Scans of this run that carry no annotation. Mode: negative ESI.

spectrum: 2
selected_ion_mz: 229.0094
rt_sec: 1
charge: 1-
moz: [229.009]
RelativeIntensity: [100]

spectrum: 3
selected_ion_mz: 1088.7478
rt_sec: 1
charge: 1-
moz: [143.119, 155.082, 164.078, 177.015, 186.123, 195.858, 197.129, 217.952, 256.207, 553.409, 881.602, 893.617, 1088.738]
RelativeIntensity: [37, 34, 27, 29, 26, 24, 90, 100, 31, 27, 28, 53, 54]

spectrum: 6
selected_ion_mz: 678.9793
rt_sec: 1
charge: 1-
moz: [60.980, 62.597, 90.448, 110.589, 126.756, 166.992, 238.426]
RelativeIntensity: [61, 21, 29, 23, 25, 100, 24]

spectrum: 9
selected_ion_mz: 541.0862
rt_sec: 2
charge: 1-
moz: [60.983, 79.081, 144.169, 195.024, 203.812, 213.014, 215.073, 215.107, 294.053, 302.192, 329.932, 358.221, 449.542, 497.096]
RelativeIntensity: [20, 12, 13, 16, 16, 71, 18, 25, 13, 20, 14, 13, 14, 100]

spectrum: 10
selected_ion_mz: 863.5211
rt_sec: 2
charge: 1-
moz: [60.981, 213.014, 341.958]
RelativeIntensity: [57, 100, 39]

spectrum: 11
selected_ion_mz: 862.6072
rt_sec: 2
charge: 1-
moz: [67.940, 115.840, 213.013, 217.173, 246.130, 336.732]
RelativeIntensity: [35, 37, 88, 100, 36, 39]

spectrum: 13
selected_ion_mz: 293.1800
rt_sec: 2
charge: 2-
moz: [60.685, 92.994, 96.959, 167.541, 193.161, 217.314, 229.029, 293.180]
RelativeIntensity: [3, 2, 47, 2, 3, 4, 6, 100]

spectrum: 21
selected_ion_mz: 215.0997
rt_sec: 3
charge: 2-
moz: [60.806, 125.872, 157.862, 166.992, 192.128, 194.988, 201.553, 205.000, 206.041]
RelativeIntensity: [22, 100, 40, 24, 14, 36, 19, 13, 15]

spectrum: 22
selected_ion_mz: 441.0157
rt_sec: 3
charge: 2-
moz: [60.818, 198.899, 212.848, 215.601, 240.667, 254.811, 311.171, 374.254, 441.016]
RelativeIntensity: [9, 5, 5, 34, 5, 6, 6, 5, 100]

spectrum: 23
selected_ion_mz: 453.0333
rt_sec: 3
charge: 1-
moz: [58.010, 121.875, 143.010, 213.014, 217.048, 279.840, 453.034]
RelativeIntensity: [8, 9, 29, 70, 36, 8, 100]

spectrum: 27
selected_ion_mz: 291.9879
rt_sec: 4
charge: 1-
moz: [60.857, 215.297, 215.323, 228.025, 291.987]
RelativeIntensity: [4, 5, 11, 100, 93]

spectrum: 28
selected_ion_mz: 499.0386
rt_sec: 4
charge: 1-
moz: [60.987, 329.368, 342.741, 453.031]
RelativeIntensity: [34, 18, 20, 100]

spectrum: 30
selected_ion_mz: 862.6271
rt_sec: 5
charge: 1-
moz: [60.980, 61.033, 66.914, 112.068, 144.107, 149.007, 213.015, 217.880, 236.018, 308.238, 492.090]
RelativeIntensity: [100, 45, 42, 47, 49, 50, 100, 45, 46, 48, 50]

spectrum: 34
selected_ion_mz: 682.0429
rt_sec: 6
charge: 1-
moz: [60.978, 60.981, 213.014, 393.275, 453.030, 672.092, 682.039]
RelativeIntensity: [54, 42, 74, 47, 100, 45, 65]

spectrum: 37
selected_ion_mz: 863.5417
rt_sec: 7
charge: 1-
moz: [60.725, 66.505, 78.389, 117.831, 126.511, 201.004, 213.014, 216.675, 335.562]
RelativeIntensity: [31, 19, 21, 19, 21, 24, 56, 100, 22]

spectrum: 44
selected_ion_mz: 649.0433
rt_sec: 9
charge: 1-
moz: [60.980, 146.064, 156.011, 193.027, 302.238, 435.023, 503.932, 649.045]
RelativeIntensity: [37, 17, 19, 20, 36, 26, 19, 100]

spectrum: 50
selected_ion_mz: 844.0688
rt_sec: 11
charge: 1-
moz: [60.981, 223.055, 497.732, 702.630, 784.199]
RelativeIntensity: [100, 39, 45, 52, 47]

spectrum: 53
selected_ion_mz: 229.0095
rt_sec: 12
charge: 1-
moz: [229.009]
RelativeIntensity: [100]

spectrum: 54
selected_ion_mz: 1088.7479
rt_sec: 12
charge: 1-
moz: [143.118, 155.082, 186.125, 197.129, 217.946, 219.795, 275.048, 328.171, 1088.751]
RelativeIntensity: [55, 69, 30, 54, 100, 25, 28, 25, 37]

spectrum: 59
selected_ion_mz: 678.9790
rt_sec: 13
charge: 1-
moz: [57.047, 88.986, 166.992, 333.339]
RelativeIntensity: [22, 24, 100, 29]

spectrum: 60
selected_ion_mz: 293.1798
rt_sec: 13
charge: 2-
moz: [60.686, 96.959, 217.302, 229.028, 252.989, 293.179]
RelativeIntensity: [3, 59, 7, 6, 2, 100]

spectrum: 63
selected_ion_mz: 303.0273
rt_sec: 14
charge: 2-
moz: [56.247, 60.897, 79.956, 101.392, 128.959, 153.535, 211.313, 215.101, 216.990, 254.985, 257.021, 258.823, 282.980]
RelativeIntensity: [9, 24, 11, 10, 11, 12, 13, 86, 17, 18, 100, 14, 24]

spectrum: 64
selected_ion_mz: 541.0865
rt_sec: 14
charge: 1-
moz: [60.895, 60.898, 103.980, 131.928, 187.925, 213.015, 215.092, 257.006, 497.098]
RelativeIntensity: [22, 12, 13, 14, 13, 95, 100, 12, 96]

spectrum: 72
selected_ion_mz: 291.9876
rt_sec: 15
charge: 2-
moz: [215.605, 228.025, 291.987]
RelativeIntensity: [15, 98, 100]

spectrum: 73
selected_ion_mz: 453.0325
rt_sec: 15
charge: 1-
moz: [54.893, 143.011, 213.014, 239.013, 453.035]
RelativeIntensity: [7, 23, 43, 11, 100]

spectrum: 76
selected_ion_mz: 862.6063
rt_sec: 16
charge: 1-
moz: [140.153, 213.013, 217.054, 255.873]
RelativeIntensity: [32, 83, 100, 30]

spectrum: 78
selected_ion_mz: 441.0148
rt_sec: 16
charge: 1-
moz: [63.088, 96.959, 126.877, 146.006, 441.015]
RelativeIntensity: [6, 6, 5, 5, 100]

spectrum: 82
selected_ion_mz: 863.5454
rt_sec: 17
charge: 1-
moz: [60.981, 60.984, 63.927, 189.145, 213.013, 281.136]
RelativeIntensity: [88, 92, 61, 68, 100, 60]

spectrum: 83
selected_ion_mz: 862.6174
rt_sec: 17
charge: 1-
moz: [60.981, 130.085, 141.945, 145.859, 157.813, 213.014, 302.243, 305.017, 379.422, 727.904]
RelativeIntensity: [80, 41, 43, 42, 52, 100, 67, 39, 41, 45]

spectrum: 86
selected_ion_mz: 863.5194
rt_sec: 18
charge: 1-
moz: [60.986, 213.014, 302.189, 436.709, 705.910]
RelativeIntensity: [100, 88, 81, 37, 43]

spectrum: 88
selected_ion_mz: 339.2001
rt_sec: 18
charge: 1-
moz: [146.937, 183.011, 216.270, 270.288, 339.200]
RelativeIntensity: [8, 11, 4, 4, 100]

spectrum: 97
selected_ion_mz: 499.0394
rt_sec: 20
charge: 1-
moz: [57.926, 60.988, 60.992, 145.817, 213.014, 294.987, 302.238, 308.384, 324.122, 386.856, 453.031]
RelativeIntensity: [14, 17, 23, 13, 25, 14, 32, 15, 16, 14, 100]

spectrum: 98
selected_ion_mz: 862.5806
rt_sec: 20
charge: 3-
moz: [1743.285]
RelativeIntensity: [100]

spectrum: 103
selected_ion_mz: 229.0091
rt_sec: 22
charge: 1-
moz: [229.009]
RelativeIntensity: [100]

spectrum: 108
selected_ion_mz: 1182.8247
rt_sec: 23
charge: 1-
moz: [197.129, 223.917, 229.823, 918.973, 976.151]
RelativeIntensity: [80, 77, 100, 81, 93]

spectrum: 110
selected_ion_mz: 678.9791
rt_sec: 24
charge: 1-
moz: [60.980, 88.942, 166.992, 263.736, 410.474]
RelativeIntensity: [52, 20, 100, 22, 23]

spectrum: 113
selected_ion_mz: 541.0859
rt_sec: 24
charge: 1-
moz: [100.002, 213.015, 217.153, 301.837, 383.712, 497.095]
RelativeIntensity: [13, 72, 46, 13, 13, 100]

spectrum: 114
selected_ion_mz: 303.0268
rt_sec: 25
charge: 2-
moz: [53.267, 53.381, 60.630, 61.275, 61.581, 66.967, 97.921, 153.451, 216.990, 218.935, 257.021, 282.978, 297.749]
RelativeIntensity: [10, 11, 20, 15, 11, 10, 11, 12, 18, 26, 100, 14, 13]

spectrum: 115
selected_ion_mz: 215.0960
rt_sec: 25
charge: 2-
moz: [61.987, 80.981, 83.488, 84.875, 97.421, 119.592, 122.893, 125.872, 126.881, 153.125, 153.423, 157.862, 162.656, 186.897, 194.987, 218.919, 218.941]
RelativeIntensity: [14, 9, 9, 10, 9, 10, 100, 69, 12, 9, 8, 25, 10, 100, 22, 15, 19]

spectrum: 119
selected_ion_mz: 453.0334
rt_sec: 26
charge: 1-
moz: [113.893, 143.011, 155.883, 169.061, 213.014, 252.716, 302.186, 383.782, 453.033]
RelativeIntensity: [6, 23, 6, 6, 43, 6, 9, 8, 100]

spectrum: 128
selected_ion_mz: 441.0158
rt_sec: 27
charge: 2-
moz: [54.832, 55.273, 60.703, 96.959, 116.647, 157.864, 217.053, 441.016]
RelativeIntensity: [3, 4, 6, 5, 4, 4, 11, 100]

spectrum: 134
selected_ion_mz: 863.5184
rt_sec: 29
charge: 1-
moz: [60.979, 60.982, 213.014, 277.846, 408.782, 437.323]
RelativeIntensity: [33, 66, 100, 30, 45, 40]

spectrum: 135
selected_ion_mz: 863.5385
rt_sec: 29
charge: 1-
moz: [60.982, 193.008, 213.014, 214.017, 257.003, 347.010, 367.017, 387.025, 435.021, 580.050, 649.051, 682.046]
RelativeIntensity: [5, 8, 100, 6, 6, 13, 15, 9, 28, 6, 4, 6]

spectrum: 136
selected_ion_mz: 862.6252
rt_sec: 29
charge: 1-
moz: [60.979, 60.982, 213.014, 469.697, 826.286]
RelativeIntensity: [73, 100, 100, 54, 62]

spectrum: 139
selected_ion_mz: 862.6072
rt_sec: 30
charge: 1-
moz: [60.987, 139.076, 213.014, 215.181]
RelativeIntensity: [100, 38, 94, 43]

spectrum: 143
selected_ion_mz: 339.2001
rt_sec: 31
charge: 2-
moz: [60.985, 65.563, 65.796, 65.870, 111.931, 146.937, 148.179, 177.251, 183.011, 339.200]
RelativeIntensity: [7, 4, 4, 5, 4, 5, 4, 4, 9, 100]

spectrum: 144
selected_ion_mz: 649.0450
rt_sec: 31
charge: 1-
moz: [60.984, 305.022, 410.662, 435.025, 649.045]
RelativeIntensity: [39, 15, 16, 18, 100]

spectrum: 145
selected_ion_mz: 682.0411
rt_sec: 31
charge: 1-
moz: [60.981, 118.883, 143.011, 186.241, 211.753, 213.014, 315.977, 377.077, 453.033, 544.309]
RelativeIntensity: [75, 34, 38, 35, 37, 79, 32, 35, 100, 32]

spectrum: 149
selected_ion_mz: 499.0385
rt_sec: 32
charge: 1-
moz: [60.857, 149.144, 169.743, 172.427, 200.742, 215.280, 215.307, 453.031]
RelativeIntensity: [16, 13, 12, 13, 15, 28, 65, 100]

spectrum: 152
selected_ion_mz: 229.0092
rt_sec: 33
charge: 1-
moz: [229.009]
RelativeIntensity: [100]

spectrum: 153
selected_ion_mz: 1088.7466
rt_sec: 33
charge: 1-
moz: [143.118, 144.103, 155.082, 197.129, 217.901, 235.066, 256.202, 334.339, 491.095, 893.619, 1088.733]
RelativeIntensity: [38, 45, 48, 100, 59, 39, 42, 34, 34, 58, 66]

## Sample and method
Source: Mus musculus
Instrument: Thermo Q Exactive HF-X Orbitrap
Material: liver
Extract: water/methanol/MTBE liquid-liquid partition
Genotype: p53 K316P mutant
Method: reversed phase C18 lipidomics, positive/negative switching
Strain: C57BL/6J
This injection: experimental factor(s): p53 K316P m/m
Dataset: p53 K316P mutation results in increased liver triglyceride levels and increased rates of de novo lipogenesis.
